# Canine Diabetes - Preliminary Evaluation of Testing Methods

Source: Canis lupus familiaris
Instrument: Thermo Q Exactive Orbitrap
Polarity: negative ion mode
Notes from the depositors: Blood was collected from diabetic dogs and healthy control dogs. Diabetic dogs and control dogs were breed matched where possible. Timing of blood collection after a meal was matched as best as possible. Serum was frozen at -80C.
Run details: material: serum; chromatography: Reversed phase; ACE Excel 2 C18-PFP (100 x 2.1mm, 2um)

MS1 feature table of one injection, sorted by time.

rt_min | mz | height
8.72 | 172.040 | 1.3e5
8.72 | 231.033 | 8.9e4
8.72 | 79.955 | 6.9e4
8.72 | 429.211 | 4.2e4
8.73 | 248.096 | 4.0e5
8.73 | 217.108 | 2.4e5
8.73 | 147.045 | 2.4e5
8.73 | 295.013 | 2.1e5
8.73 | 157.087 | 1.7e5
8.73 | 223.014 | 1.6e5
8.73 | 301.030 | 1.1e5
8.73 | 119.050 | 8.3e4
8.73 | 261.134 | 7.1e4
8.73 | 183.066 | 7.0e4
8.73 | 239.092 | 5.9e4
8.73 | 225.011 | 5.2e4
8.73 | 363.001 | 5.1e4
8.73 | 250.033 | 4.9e4
8.73 | 211.097 | 4.8e4
8.73 | 257.104 | 4.1e4
8.74 | 96.959 | 4.6e5
8.74 | 79.956 | 2.4e5
8.74 | 286.000 | 1.5e5
8.74 | 389.067 | 1.4e5
8.74 | 481.266 | 5.0e4
8.74 | 387.202 | 4.0e4
8.76 | 258.981 | 4.0e5
8.76 | 336.997 | 3.0e5
8.76 | 425.035 | 2.9e5
8.76 | 182.989 | 2.6e5
8.76 | 403.052 | 1.4e5
8.76 | 398.968 | 1.1e5
8.76 | 330.101 | 1.1e5
8.76 | 346.953 | 8.0e4
8.76 | 320.952 | 6.3e4
8.76 | 127.076 | 5.4e4
8.76 | 239.054 | 4.8e4
8.76 | 326.969 | 3.9e4
8.76 | 404.985 | 3.7e4
8.77 | 279.044 | 2.3e5
